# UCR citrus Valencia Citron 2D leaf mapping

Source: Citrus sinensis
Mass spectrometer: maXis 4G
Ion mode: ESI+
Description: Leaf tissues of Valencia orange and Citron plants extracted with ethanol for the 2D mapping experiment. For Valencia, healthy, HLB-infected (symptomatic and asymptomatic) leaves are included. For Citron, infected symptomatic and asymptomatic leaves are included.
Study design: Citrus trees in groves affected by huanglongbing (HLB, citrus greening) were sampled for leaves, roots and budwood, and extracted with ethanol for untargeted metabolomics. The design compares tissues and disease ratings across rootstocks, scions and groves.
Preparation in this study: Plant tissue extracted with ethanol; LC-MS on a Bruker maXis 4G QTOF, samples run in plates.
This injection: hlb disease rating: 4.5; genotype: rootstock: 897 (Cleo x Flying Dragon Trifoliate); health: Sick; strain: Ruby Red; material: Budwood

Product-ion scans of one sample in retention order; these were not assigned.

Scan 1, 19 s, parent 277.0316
277.0333:100 84.0789:15 148.0584:15 98.9865:14 112.9912:14 251.0750:13 125.0283:12 275.1124:12 252.9751:12 177.0093:11 230.9633:11 257.0467:10 159.0139:10 127.1265:10 135.0518:9 234.0428:9 252.9319:9 99.0452:9 213.1194:9 214.0000:9 258.0525:9 228.0101:8

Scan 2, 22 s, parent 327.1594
327.1570:100 85.0266:17 285.1140:17 297.1159:15 241.0478:13 253.0872:12 271.0927:11 127.0385:11 239.0710:10 259.1014:10 151.0003:9 145.0494:9 121.0135:8 209.0236:7 286.1129:7 317.0602:7 211.0784:7 310.0070:7 254.0964:6 322.2644:6 163.0602:6 204.0321:6

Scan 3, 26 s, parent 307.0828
127.0383:100 307.0826:20 130.0473:18 84.0443:17 229.0865:12 185.0388:11 236.0270:8 199.0678:7 179.0486:6 182.0374:6 81.0305:6 140.0153:6 235.9919:6 191.0456:5 114.0521:5 209.0039:5 132.0344:5 201.0047:5 231.0585:4 264.9023:4 266.0687:4 277.0616:4

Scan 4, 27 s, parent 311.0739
311.0703:100 254.0788:24 269.0765:16 284.9534:16 212.1556:15 250.2729:15 117.0453:14 292.1221:13 149.0592:12 242.9468:12 207.9995:12 230.9149:11 309.0753:11 175.0307:10 251.0664:10 231.9254:9 205.0446:9 225.0239:9 216.9949:9 233.0465:9 127.0381:8 136.0506:8

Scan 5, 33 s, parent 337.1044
337.1063:100 246.9228:10 237.9324:10 316.8828:9 312.8700:9 334.0564:9 260.9518:7 202.8383:7 274.9811:7 331.2325:7 248.9890:7 332.0887:7 258.9007:6 312.9243:6 306.8672:6 298.8795:6 326.8934:6 216.9164:5 308.9023:5 294.9179:5 291.0109:5 298.0712:5

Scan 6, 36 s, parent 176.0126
158.0076:100 150.0152:61 125.9982:45 113.9175:40 154.9956:35 158.1271:33 138.9589:30 167.0253:30 167.0983:29 170.9632:29 78.9942:27 118.0279:26 125.0069:24 84.9558:23 130.9992:23 156.9637:23 176.0090:23 120.9470:13

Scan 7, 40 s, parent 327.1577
327.1610:100 239.0714:24 271.0972:20 297.1108:16 285.1145:10 255.0655:9 259.0895:8 325.0916:7 187.0773:6 253.0904:6 277.9065:5 298.1180:5 184.0905:5 214.0237:5 284.0904:5 202.9841:4 254.8904:4 265.0912:4 161.0573:4 315.9252:4 324.8938:4 201.0515:4

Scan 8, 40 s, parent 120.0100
120.0091:100 96.9943:81 115.8900:28 103.0532:19

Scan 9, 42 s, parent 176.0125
158.0032:100 138.9567:92 121.0172:77 106.9912:67 150.0167:67 128.9511:51 156.9607:51 159.0629:51 154.9903:46 152.9931:38

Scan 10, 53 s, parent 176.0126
156.9574:100 158.9703:88 158.0060:78 161.0403:49 172.9673:47 151.0400:46 170.9668:36 143.0009:32

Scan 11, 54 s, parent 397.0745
397.0763:100 127.0383:14 353.0881:13 395.0549:13 101.0279:12 311.0771:11 331.0474:10 296.8495:10 299.8997:9 338.0946:8 159.9270:8 248.8254:8 233.1626:8 330.0965:8 379.9187:7 168.0356:7 222.9403:7 213.0564:7 270.9229:7 350.0197:7 377.8951:6 286.1912:6

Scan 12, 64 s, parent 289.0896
289.0882:100 127.0363:24 201.0564:23 229.0863:20 173.1257:19 251.0671:16 97.0337:15 216.9453:15 230.0923:15 243.1079:15 107.0501:13 192.0210:13 224.9688:13 86.0562:13 246.0602:13 243.0537:12 285.9890:12 109.1134:12 264.9431:12 237.0236:11 279.9302:11 264.8991:11

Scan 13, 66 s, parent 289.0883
289.0899:100 243.0432:20 251.0642:15 285.0187:11 249.0107:11 251.0131:10 216.9964:10 242.0269:10 220.9744:9 188.9746:9 272.9177:8 232.0528:8 253.0116:8 158.9961:7 229.0819:7 173.1330:6 250.0752:6 195.0150:6 227.2231:6 98.9754:6 226.9944:6 215.0240:6

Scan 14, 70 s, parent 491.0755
105.0321:100 343.0508:47 323.0491:23 160.9734:22 297.0572:22 334.0389:22 309.0171:21 95.0520:21 216.9734:18 324.9105:18 350.0003:18 421.1361:17 115.0096:16 149.0571:15 431.7824:15 211.0578:15 291.0927:15 461.2886:15 450.8270:14 460.1933:14 127.0299:13 195.0201:13

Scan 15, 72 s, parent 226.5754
184.9689:100 187.0425:70 175.0374:68 214.0652:52 213.0538:41 203.0406:38 173.0612:37 201.0927:34 187.0733:31 121.0275:27 189.0593:26 204.0435:26 207.9834:24 186.9532:22 204.9578:21 159.0401:21 147.0451:19 186.9680:19 202.9872:19 191.0915:17 156.0419:17 105.0345:16

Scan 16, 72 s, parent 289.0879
289.0912:100 229.0901:19 243.0440:11 90.9796:9 168.9780:9 120.0765:8 187.0404:8 209.9524:8 146.9999:7 267.0041:7 287.0663:7 254.0142:7 243.0194:7 266.0685:6 285.0182:6 192.9862:6 228.8946:6 251.0567:6 147.1179:6 228.9796:6 244.0485:6 254.0366:6

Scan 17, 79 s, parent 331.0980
331.1017:100 105.0326:41 297.0594:33 149.0606:19 123.0430:11 158.9948:11 151.1078:10 251.0470:10 127.0368:8 155.0884:8 119.0308:8 312.0786:8 294.0141:8 273.0685:7 279.0399:7 241.0713:7 151.0367:7 152.0583:6 167.0703:6 264.0639:6 277.0860:6 121.0275:6

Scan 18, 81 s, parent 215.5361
192.0465:100 105.0346:41 171.0236:40 177.0058:25 191.0230:21 158.9949:21 195.0154:20 98.9724:18 192.9980:16 203.0800:15 162.0163:15 183.0387:15 194.0743:14 128.9851:11 119.9756:10 206.0868:9 116.9861:9 141.0143:9 202.9863:9 162.0363:9 208.9943:9 178.0079:8

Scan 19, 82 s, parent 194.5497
192.0480:100 171.0255:61 162.0185:41 180.0302:19 184.9779:18 191.0182:18 161.0341:18 137.0285:15 98.9723:14 170.0437:13 177.0043:13 154.9427:12 140.0218:11 128.0251:11 138.9881:11 152.9989:11 178.9910:11 135.0440:10 136.9311:10 183.0517:10 180.0116:10 134.9835:9

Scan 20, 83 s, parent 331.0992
105.0332:100 331.0990:81 297.0626:17 149.0575:11 287.1079:11 106.0355:8 177.0520:7 279.0643:7 321.0908:7 211.0153:5 329.1597:4 158.9957:4 280.0451:4 267.0089:3 101.0213:3 147.0278:3 323.0894:3 78.0440:3 90.0560:2 279.0131:2 143.0329:2 285.0185:2

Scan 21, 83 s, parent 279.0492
105.0316:100 213.9237:18 120.0795:16 106.0406:15 83.0515:12 133.0315:12 145.0419:12 178.0464:10 181.1183:10 193.0500:10 169.0479:9 176.9939:9 217.0857:9 192.1487:8 222.1079:8 200.0686:8 226.9350:8 269.0430:8 144.8240:7 192.9885:7 203.9172:7 244.9957:7

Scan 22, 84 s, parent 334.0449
105.0342:100 149.0577:28 119.0294:13 297.0617:13 298.0529:9 332.1126:8 135.0064:7 312.0349:7 203.0276:7 169.0109:6 279.0476:6 132.9822:6 197.0087:6 244.0022:6 260.9117:6 214.9980:6 217.0115:6 276.9040:6 123.0456:6 150.0594:6 232.0657:6 272.0465:6

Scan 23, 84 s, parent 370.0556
177.0541:100 105.0307:29 145.0331:25 215.0871:24 266.9975:19 327.1309:17 328.1558:16 354.8750:15 239.0095:14 327.1597:14 177.0040:14 155.0618:13 153.0141:12 248.9861:12 215.0653:11 359.0690:11 85.0645:10 98.9675:10 110.9746:10 271.0921:10 134.0357:10 289.0921:9

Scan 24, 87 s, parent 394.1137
268.0820:100 127.0391:47 394.1131:41 124.0375:13 177.0522:7 269.0839:6 131.0462:4 145.0238:4 150.0613:4 269.0219:4 225.0406:3 243.0874:3 197.0800:3 389.1076:3 165.0517:3 86.0508:3 372.8919:3 105.0201:3 139.0321:3 245.1018:3 209.0087:3 226.0724:3

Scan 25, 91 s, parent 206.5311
105.0320:100 134.9941:14 84.9579:13 171.0419:12 98.9780:11 145.0093:11 83.0453:11 177.0042:11 174.9854:10 198.0172:10 95.0488:10 116.9825:9 195.0270:9 128.9834:8 132.9818:8 158.9987:7 149.0588:6

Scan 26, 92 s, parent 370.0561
177.0544:100 145.0283:47 117.0321:14 177.0125:13 149.0611:12 285.1134:11 267.0030:10 327.1634:10 285.0124:9 203.1422:8 184.9543:6 258.0780:6 291.0032:6 183.0828:6 193.0186:6 257.0301:6 178.0584:6 239.0695:6 328.1570:6 161.0264:5 105.0335:5 130.0828:5

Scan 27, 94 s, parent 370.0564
177.0549:100 145.0281:30 105.0318:18 117.0318:14 281.0362:13 147.0423:11 230.9787:11 254.7785:10 116.9847:10 121.0291:9 178.0592:9 285.0109:9 110.1449:9 197.0112:8 195.0188:8 248.9697:8 306.9935:7 327.1511:7 158.9979:7 221.0021:7 353.0121:7 249.0003:7

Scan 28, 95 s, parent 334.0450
105.0329:100 297.0587:12 123.0423:9 215.0213:7 106.0362:7 149.0598:6 197.0093:5 248.9893:4 279.0434:4 77.0402:4 101.0218:4 177.0066:4 285.0106:3 186.9892:3 267.0132:3 298.0623:3 158.9928:3 169.0069:3 187.0184:2 221.0138:2 231.0606:2 124.9975:2

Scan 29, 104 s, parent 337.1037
337.1073:100 176.0731:19 312.9291:9 217.0645:8 230.8641:8 335.1278:8 303.0695:7 277.1171:7 85.0269:6 324.0685:6 150.0691:6 209.0125:6 308.1191:6 175.0519:6 278.9156:6 274.0207:5 292.1480:5 294.9169:5 296.0472:5 104.0721:5 211.0342:5 237.0296:5

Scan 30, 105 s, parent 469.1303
469.1314:100 317.0802:23 177.0530:8 388.9072:6 201.9742:6 105.0307:5 406.9107:5 426.0619:5 148.0661:5 372.8136:5 231.0545:5 435.5084:5 466.6631:5 85.0271:5 293.1014:5 337.0406:5 357.0875:5 435.9738:5 81.0303:4 151.1146:4 170.0813:4 263.0414:4

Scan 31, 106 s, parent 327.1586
327.1620:100 297.1166:18 239.0668:18 274.0816:16 241.0492:13 85.0301:12 259.7643:11 271.1014:11 285.1105:11 188.0350:10 244.0726:10 325.2610:10 115.0391:9 310.1625:9 325.0014:9 243.0594:9 105.0336:8 286.9197:8 291.0880:8 169.1013:8 182.0335:8 213.0524:8

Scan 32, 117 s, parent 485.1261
485.1255:100 453.1067:46 483.1407:19 317.0819:19 454.1019:18 429.1687:10 229.0835:9 425.1689:7 252.0812:7 153.1285:7 321.0631:6 306.0718:6 453.0322:6 408.8642:6 184.0838:6 211.0654:6 333.8660:5 337.1009:5 416.0215:5 161.0581:5 183.1372:5 216.9517:5

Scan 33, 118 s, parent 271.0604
120.0811:100 271.0601:68 166.0868:35 220.0638:27 206.0828:27 264.0557:23 249.0691:21 252.0839:16 207.0825:15 240.0553:15 230.0767:14 202.0656:12 162.0910:11 177.0093:9 257.0662:8 222.0437:8 239.0776:8 238.0791:8 188.0768:7 128.0516:6 209.0477:6 146.0586:6

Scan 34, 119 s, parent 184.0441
159.9665:100 97.9660:73 184.0419:61 155.0278:41 124.9725:31 152.0332:28 170.0457:26 146.0166:25 161.0337:25 141.9627:24 125.0341:23 157.0134:22 159.9436:22 168.1324:22 116.0092:21 167.1058:21 171.0261:21 109.9666:19 127.0573:19 156.9787:15 159.9253:15 131.9717:14

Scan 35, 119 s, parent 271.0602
271.0599:100 120.0790:67 240.0556:58 238.0672:35 252.0891:33 188.0709:30 222.0362:23 220.0589:19 230.0822:19 246.0455:17 166.0919:16 177.0063:14 264.0560:14 98.9754:14 237.0270:13 113.0228:13 207.0881:12 221.0574:12 228.0653:12 152.0246:11 178.0611:11 202.0555:11

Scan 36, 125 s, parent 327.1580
271.1017:100 203.0354:78 241.0477:78 239.0750:74 177.0546:71 211.0740:71 285.1136:66 225.1026:64 211.0606:62 213.1045:60 217.0517:60 274.0914:59 297.0974:59 208.0449:57 263.8871:55 286.2731:55 288.0761:50 210.7550:48 264.8961:48 266.9872:48 315.1029:48 176.1198:45

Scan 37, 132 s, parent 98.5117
87.0026:100 95.0293:56 88.0207:46 96.0065:38 90.9463:29

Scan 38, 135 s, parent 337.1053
337.1035:100 177.0540:17 296.0745:16 127.0371:5 280.0958:4 281.1853:4 264.1212:4 229.0170:4 166.0692:4 328.6834:4 241.0703:3 253.1007:3 254.0272:3 179.0027:3 81.0316:3 110.0343:3 317.9341:3 276.9124:3 294.9105:3 297.6985:3 175.0052:3 105.0204:3

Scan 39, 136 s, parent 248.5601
151.0382:100 237.0553:31 161.0151:28 203.0222:26 124.9914:15 202.9893:13 246.0582:12 143.0051:11 237.2730:11 195.9444:10 213.0555:9 134.9957:9 171.0235:9 243.0000:9 244.9460:9 237.2952:8 82.0406:8 109.0301:7 147.0451:7 227.0469:7 219.0196:6 155.0549:6

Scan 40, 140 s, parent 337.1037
337.1042:100 294.9148:16 221.9936:10 312.0829:8 314.9185:7 177.0490:6 321.0671:6 298.0765:6 266.7372:6 296.0745:6 317.1518:6 243.0654:6 178.0606:6 98.9777:5 317.9283:5 220.0083:5 313.0114:5 335.2254:5 215.0208:4 225.0006:4 197.0142:4 219.0180:4

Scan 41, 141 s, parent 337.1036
337.1046:100 229.0799:12 312.9345:12 314.9232:12 129.0537:9 191.0448:8 242.1932:8 326.0563:8 177.0433:8 177.0581:8 208.0072:8 317.9309:8 207.0606:8 262.0017:8 274.0810:8 283.0908:8 297.0286:8 328.0439:8 335.1316:8 128.9837:7 255.0596:7 131.0457:7

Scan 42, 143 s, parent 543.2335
543.2347:100 177.0562:24 507.5006:11 498.5067:10 160.0747:10 285.1317:7 510.0002:7 207.0701:6 205.1333:5 145.0226:5 134.0635:5 516.5051:5 541.2151:5 175.0750:4 395.4872:4 294.1124:3 170.0601:3 253.1477:3 270.0997:3 417.2013:3 187.0578:3 233.0037:3

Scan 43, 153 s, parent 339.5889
328.0825:100 273.0762:61 153.0196:36 319.0775:34 329.0811:22 112.9898:14 189.0221:11 85.0277:11 177.0526:11 273.0345:10 161.0146:9 203.0223:9 237.0307:9 219.0198:9 310.0724:9 147.0443:9 207.0673:8 216.9739:8 271.0657:8 201.0026:7 215.0268:7 165.0135:7

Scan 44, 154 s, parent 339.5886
273.0746:100 328.0839:100 219.0173:29 153.0211:24 274.0780:20 147.0481:18 177.0513:13 319.0755:11 283.8300:11 213.1177:9 273.0424:9 185.0108:9 237.0163:8 321.1100:8 131.0378:7 175.0349:7 191.0324:7 232.9630:7 213.0619:7 246.0479:7 112.9910:7 279.0635:7

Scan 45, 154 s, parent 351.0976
328.0805:100 273.0757:53 319.0759:41 153.0175:21 219.0160:10 147.0434:7 310.0657:6 329.0834:6 201.0059:5 274.0830:5 237.0276:5 203.0216:5 340.0890:4 185.0089:4 124.9915:4 161.0125:4 349.1344:4 143.0007:4 347.0409:4 291.0358:3 246.0445:3 273.0255:3

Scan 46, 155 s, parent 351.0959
328.0806:100 273.0780:53 319.0761:24 274.0799:18 349.1424:12 221.0358:10 310.0738:10 153.0171:10 143.0006:9 246.0490:9 219.0172:9 119.0485:7 335.0757:7 255.0353:7 145.0313:7 289.0580:6 127.0356:6 147.0433:6 329.0366:6 347.0359:6 124.9913:6 244.9660:6

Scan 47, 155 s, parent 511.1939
511.1972:100 207.0640:22 177.0552:13 281.0776:12 509.2022:9 415.1603:8 299.0966:8 466.9866:8 145.0544:8 397.1753:8 193.0501:7 228.1212:7 340.9338:7 383.1058:7 307.1026:7 353.1712:7 347.0673:7 336.0278:6 105.0337:6 177.0101:6 178.0592:6 263.0157:6

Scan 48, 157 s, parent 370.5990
326.0742:100 325.1050:25 335.0775:24 127.0388:21 133.0266:20 145.0266:19 177.0551:18 350.0872:17 149.0607:15 207.0606:15 137.0598:15 175.0432:14 237.0279:14 327.0773:13 354.8810:12 209.0478:11 252.0512:10 201.0829:9 219.0177:9 329.0022:9 110.9775:9 152.9882:8

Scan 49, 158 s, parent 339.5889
310.0777:100 177.0568:71 328.0869:71 85.0270:41 329.0294:34 203.0211:29 145.0317:27 153.0155:26 273.0738:26 136.0037:22 246.0409:22 330.0355:21 329.0864:18 129.0554:17 237.0330:16 239.0540:16 193.0461:15 286.8555:15 337.1007:15 218.9779:15 273.0483:15 308.1025:15

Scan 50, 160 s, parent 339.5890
273.0741:100 310.0700:90 328.0795:67 319.0696:59 305.0330:36 153.0168:27 85.0259:23 274.0827:22 179.0238:21 246.0438:20 337.0853:19 154.0206:18 234.9997:18 129.0581:16 337.1217:16 124.9882:15 331.0744:15 203.0170:12 147.0139:11 147.0427:11 207.0125:11 255.0427:11

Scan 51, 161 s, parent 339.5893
328.0821:100 153.0209:55 310.0700:55 85.0281:39 319.0731:38 329.0366:31 219.0205:28 237.0344:18 337.1022:18 286.9966:17 321.1011:17 179.0280:16 271.0613:15 147.0485:14 209.0748:14 228.0385:14 229.0854:14 129.0588:12 243.0424:12 171.0029:12 292.7763:12 318.0747:12

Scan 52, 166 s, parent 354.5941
343.0863:100 334.0837:45 303.0804:27 124.9916:21 161.0172:15 162.0691:15 303.0316:15 322.0659:14 153.0216:14 307.0963:14 325.0680:14 242.0363:13 301.0600:13 277.0629:12 335.1833:12 336.0951:12 158.9969:12 311.0800:12 221.0061:11 237.0311:11 342.9950:11 135.1192:11

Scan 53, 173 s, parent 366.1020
343.0856:100 334.0800:35 303.0857:27 325.0733:20 261.0536:18 153.0186:13 177.0555:12 129.0528:10 237.0278:8 179.0335:8 85.0280:7 359.0423:7 251.0186:6 269.0338:5 344.0184:5 219.0131:4 341.0384:4 304.0862:4 254.0085:4 344.0871:4 342.0847:4 352.0851:4

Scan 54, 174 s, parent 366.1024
343.0857:100 334.0808:54 303.0862:44 153.0179:24 301.0726:23 177.0544:21 203.0186:20 359.0428:15 325.0752:14 342.0838:14 129.0547:13 237.0255:11 269.0370:11 158.9980:10 324.0642:10 302.0828:9 261.0509:9 344.0183:9 85.0263:8 255.0400:7 355.0931:7 344.0919:7

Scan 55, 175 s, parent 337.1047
337.1078:100 316.0526:17 177.0607:9 287.0487:8 207.0651:8 175.0359:8 286.7798:8 127.0387:7 294.9213:7 335.1489:6 312.9239:6 201.0103:6 266.0858:5 238.2711:5 275.1597:5 325.0531:5 170.0729:4 216.0724:4 147.0443:4 222.0325:4 239.9479:4 277.0244:4

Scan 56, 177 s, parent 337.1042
337.1068:100 294.9287:13 219.0179:11 177.0548:9 188.9917:8 86.0921:7 145.0180:7 211.1061:7 147.0428:6 195.0596:6 290.0563:6 285.2002:6 316.0847:6 185.0226:5 307.0706:5 90.9770:5 205.0071:5 295.1595:5 312.8979:5 335.0424:5 224.1039:4 321.0349:4

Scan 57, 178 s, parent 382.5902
361.0667:100 377.0827:43 370.0674:35 340.0671:32 362.0659:31 310.0662:27 341.0881:24 314.0563:22 355.0804:20 273.0778:20 247.0104:19 162.9719:18 325.1086:18 379.1061:18 300.9945:16 284.0454:16 340.0999:16 264.0611:15 177.0509:15 277.0537:15 253.9866:14 171.0026:14

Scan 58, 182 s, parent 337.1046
337.1055:100 177.0551:32 145.0268:13 248.0537:5 326.2120:5 304.0639:5 322.0930:5 275.0018:5 143.0013:5 321.1180:5 177.0006:5 109.0310:5 325.0136:5 246.1161:4 134.0357:4 294.9136:4 312.9301:4 295.9087:4 314.1578:4 127.0361:4 169.0069:4 233.0585:4

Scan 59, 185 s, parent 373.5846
273.0752:100 153.0172:38 365.0700:14 274.0797:9 147.0438:8 203.0246:8 319.0773:8 347.0459:6 237.0278:6 275.0795:6 261.0288:5 201.0075:5 311.0509:4 259.0446:4 281.0340:4 243.0189:4 219.0188:4 353.0728:4 185.0147:3 366.0735:3 221.0345:3 263.0445:3

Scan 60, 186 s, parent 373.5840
273.0749:100 153.0186:26 274.0822:18 365.0758:18 319.0721:13 237.0281:12 147.0436:11 347.0570:9 85.0279:9 203.0204:9 185.0115:8 243.0236:8 231.0106:8 261.0295:7 152.9861:7 291.0349:7 327.1599:6 255.0311:6 245.0340:6 299.0418:6 353.0785:6 213.0073:6

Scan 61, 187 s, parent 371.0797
273.0757:100 153.0167:36 167.0684:27 207.0620:26 85.0285:18 351.1052:17 319.0892:16 175.0355:14 203.0213:13 147.0457:13 315.0389:12 112.9930:11 354.8905:10 109.0325:10 123.0298:9 185.0073:9 239.0037:9 297.0712:9 350.2065:9 179.0701:9 272.9753:9 353.0536:9

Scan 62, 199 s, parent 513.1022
513.1038:100 177.0557:73 337.0473:36 199.0400:16 149.0580:15 335.0713:15 338.0504:15 147.0437:14 337.1921:13 167.0577:12 191.1132:11 137.0638:11 339.0825:11 398.0989:11 181.0767:11 281.0778:11 300.1172:11 333.1067:11 336.8321:10 470.4475:10 490.9660:10 86.0960:10

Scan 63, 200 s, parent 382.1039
335.0789:100 326.0705:26 237.0272:24 325.1052:21 307.0975:20 293.0771:13 219.0154:13 350.0866:12 297.1160:11 233.0597:11 243.0142:10 341.0797:10 327.0364:10 345.0464:8 327.0774:8 308.0945:8 261.0279:8 170.9949:8 337.1091:7 355.1131:7 201.0598:7 139.0052:6
